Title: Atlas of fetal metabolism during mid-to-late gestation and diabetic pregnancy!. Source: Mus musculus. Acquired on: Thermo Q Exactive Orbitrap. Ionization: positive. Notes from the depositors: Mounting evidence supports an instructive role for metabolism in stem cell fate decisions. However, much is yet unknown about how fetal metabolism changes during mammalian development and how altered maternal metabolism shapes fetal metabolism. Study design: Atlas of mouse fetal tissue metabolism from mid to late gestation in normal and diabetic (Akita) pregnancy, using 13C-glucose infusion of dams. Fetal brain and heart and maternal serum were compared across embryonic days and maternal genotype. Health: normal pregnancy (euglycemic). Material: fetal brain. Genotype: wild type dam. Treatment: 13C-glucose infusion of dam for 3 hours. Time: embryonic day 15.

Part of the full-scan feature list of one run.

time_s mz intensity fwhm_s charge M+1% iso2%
82 590.359 2.0e6 9 - - -
85 504.323 8.7e7 15 1 32 6
85 532.354 2.9e6 12 1 34 -
85 487.296 2.4e6 18 1 34 -
85 836.542 1.1e6 15 1 45 -
85 518.338 6.7e5 15 - - -
85 904.588 5.9e5 15 - - -
85 973.585 5.5e5 12 - - -
85 990.612 4.8e5 12 - - -
85 884.542 4.5e5 12 - - -
85 504.024 4.5e5 21 - - -
85 672.341 3.7e5 15 - - -
88 806.568 7.7e6 21 1 50 -
88 654.331 3.2e6 18 1 40 7
88 638.336 1.3e6 18 1 32 -
88 764.521 8.5e5 23 1 57 -
88 748.526 5.4e5 23 1 47 -
88 790.536 5.2e5 23 1 53 -
88 830.570 5.0e5 23 1 80 -
88 680.479 4.5e5 15 1 45 -
88 89.618 4.1e5 21 - - -
88 854.570 3.9e5 15 1 49 -
88 351.242 3.9e5 18 - - -
88 719.465 3.7e5 29 2 85 -
88 376.341 3.7e5 26 - - -
88 792.551 3.6e5 26 - - -
88 801.551 3.6e5 18 1 67 -
88 740.521 3.6e5 23 1 39 -
88 653.426 3.4e5 21 2 89 -
88 89.842 3.3e5 21 - - -
88 91.286 3.2e5 15 - - -
88 750.539 3.2e5 26 - - -
88 724.527 3.0e5 29 - - -
88 792.587 2.9e5 26 - - -
91 732.552 3.7e7 23 1 44 14
91 760.583 2.5e7 26 1 46 12
91 758.568 1.7e7 23 1 48 -
91 782.568 1.6e7 23 1 48 -
91 730.537 8.0e6 23 1 45 -
91 808.583 7.5e6 21 1 51 -
91 704.521 7.0e6 26 1 41 -
91 706.537 6.8e6 23 1 39 12
91 768.567 6.6e6 17 1 55 17
91 786.599 5.0e6 23 1 48 19
91 810.598 4.4e6 23 1 49 21
91 780.552 4.1e6 21 1 50 -
91 756.552 3.6e6 21 1 45 -
91 832.584 2.3e6 21 1 54 -
91 81.394 2.1e6 20 - - -
91 834.598 1.9e6 21 1 58 -
91 754.537 1.7e6 23 1 55 -
91 804.552 1.7e6 21 1 48 -
91 502.315 1.5e6 23 1 40 -
91 678.505 1.4e6 26 1 42 -
91 84.509 1.3e6 23 - - -
91 728.521 1.2e6 23 1 36 -
91 452.321 1.1e6 20 1 25 -
91 81.506 9.0e5 23 - - -
91 84.285 9.0e5 23 - - -
91 327.336 8.7e5 63 1 24 -
91 86.951 8.5e5 21 - - -
91 338.341 8.3e5 26 1 17 -
91 766.555 8.3e5 17 - - -
91 778.536 7.1e5 23 1 61 -
91 84.620 6.1e5 23 - - -
91 918.574 5.9e5 14 - - -
91 746.567 5.3e5 23 1 52 -
91 697.451 5.1e5 14 2 81 -
91 702.505 5.1e5 23 1 62 -
91 794.603 5.0e5 23 1 50 -
91 718.573 4.8e5 17 1 45 -
91 741.478 4.8e5 18 2 79 -
91 718.537 4.7e5 18 1 47 -
91 81.170 4.6e5 21 - - -
91 84.396 4.3e5 23 - - -
91 675.438 4.3e5 21 2 71 -
91 902.575 4.2e5 24 1 67 -
91 384.771 4.2e5 21 2 47 -
91 438.378 3.9e5 17 - - -
91 87.063 3.7e5 23 - - -
91 78.280 3.7e5 21 - - -
91 85.396 3.6e5 17 - - -
91 559.032 3.4e5 18 3 79 -
91 631.413 3.4e5 21 2 72 -
91 557.503 3.3e5 26 - - -
91 763.492 3.1e5 14 2 85 -
93 282.295 2.9e6 23 - - -
93 282.230 2.3e6 23 - - -
93 310.310 2.2e6 32 1 25 -
93 591.581 2.1e6 20 1 37 -
93 282.248 6.5e5 20 - - -
93 619.612 6.4e5 26 1 43 -
93 312.325 6.3e5 32 - - -
93 282.313 6.3e5 17 - - -
93 325.321 6.1e5 35 - - -
93 282.304 5.8e5 32 - - -
93 466.175 4.6e5 17 - - -
93 323.305 4.3e5 23 - - -
93 378.248 4.2e5 17 - - -
93 282.240 4.2e5 26 - - -
93 746.604 3.8e5 26 1 65 -
93 444.331 3.8e5 23 - - -
93 419.315 3.6e5 41 1 31 -
93 83.085 3.5e5 15 - - -
93 408.368 3.2e5 23 - - -
93 744.589 3.0e5 21 - - -
93 400.305 2.9e5 26 - - -
97 282.278 3.8e8 29 1 20 2
97 563.550 1.6e8 23 1 40 -
97 280.263 1.1e8 26 1 20 2
97 561.534 4.0e7 23 1 41 -
97 299.305 2.1e7 32 1 20 2
97 565.565 1.8e7 23 1 38 7
97 284.294 1.4e7 32 1 21 2
97 297.289 1.4e7 29 1 21 -
97 298.273 4.5e6 26 1 19 -
97 559.519 3.6e6 23 1 44 -
97 263.236 3.4e6 29 1 21 -
97 265.252 2.4e6 26 1 21 -
97 404.219 2.3e6 23 1 18 11
97 243.183 1.0e6 23 2 29 -
97 593.597 8.2e5 29 1 41 -
97 563.903 7.8e5 29 1 44 -
97 70.569 7.3e5 29 - - -
97 245.226 6.9e5 26 - - -
97 668.464 5.7e5 15 1 35 -
97 246.152 4.5e5 15 - - -
97 140.886 3.8e5 23 - - -
97 394.352 3.8e5 20 - - -
97 301.321 3.7e5 38 - - -
97 482.404 3.4e5 23 - - -
97 184.169 3.3e5 32 - - -
97 488.357 3.2e5 26 - - -
97 91.286 3.0e5 23 - - -
97 468.190 2.9e5 23 - - -
99 537.535 2.5e7 26 1 37 7
99 256.263 2.3e7 29 1 16 1
99 404.206 5.8e6 20 1 25 4
99 278.248 4.4e6 23 1 17 15
99 535.519 3.4e6 20 1 35 -
99 282.153 2.4e6 38 1 22 -
99 282.408 2.2e6 26 - - -
99 387.192 1.9e6 26 1 20 -
99 387.179 1.7e6 23 1 22 -
99 316.320 1.3e6 26 1 18 -
99 282.345 7.9e5 29 - - -
99 628.381 6.0e5 23 2 77 -
99 650.394 5.5e5 20 2 58 -
99 247.242 4.9e5 32 - - -
99 280.276 4.9e5 29 - - -
99 562.343 4.6e5 23 1 35 -
99 270.242 4.3e5 21 - - -
99 672.408 4.2e5 23 2 67 -
99 420.201 3.7e5 21 - - -
99 694.420 3.5e5 23 2 68 -
99 279.159 3.4e5 35 - - -
102 316.284 4.1e6 23 1 20 -
102 296.258 3.6e6 26 1 24 -
102 314.268 3.3e6 21 1 21 -
102 294.242 2.3e6 23 1 19 -
102 228.232 2.2e6 26 1 14 -
102 509.503 1.9e6 23 1 37 -
102 282.335 1.6e6 26 - - -
102 219.187 1.3e6 18 - - -
102 310.237 1.0e6 23 - - -
102 522.355 9.9e5 20 - - -
102 428.373 9.1e5 23 - - -
102 424.341 8.0e5 23 1 25 -
102 481.472 7.4e5 20 1 38 -
102 584.356 5.4e5 21 2 67 -
102 540.554 5.1e5 23 - - -
102 280.136 5.0e5 29 - - -
102 377.232 5.0e5 18 - - -
102 563.185 4.7e5 29 - - -
102 307.237 4.6e5 15 - - -
102 399.246 4.3e5 23 - - -
102 191.164 3.6e5 32 - - -
102 273.290 3.4e5 26 - - -
102 526.292 3.2e5 18 - - -
102 350.326 3.1e5 32 - - -
105 258.279 7.7e6 20 1 15 -
105 288.289 4.4e6 23 1 17 -
105 163.133 3.2e6 17 1 9 -
105 400.341 2.7e6 20 1 26 -
105 426.357 2.0e6 23 1 27 -
105 524.370 1.4e6 23 1 38 -
105 511.519 1.3e6 26 1 38 -
105 200.201 1.2e6 20 - - -
105 398.326 1.1e6 20 1 21 -
105 292.226 1.1e6 23 1 19 -
105 180.159 9.3e5 15 - - -
105 328.247 8.3e5 20 1 19 -
105 276.232 7.9e5 20 - - -
105 330.263 7.1e5 17 - - -
105 648.379 5.9e5 18 1 28 -
105 606.369 5.8e5 26 2 73 -
105 560.327 5.8e5 17 - - -
105 448.341 5.2e5 23 - - -
105 292.239 4.5e5 20 - - -
105 540.329 4.4e5 23 - - -
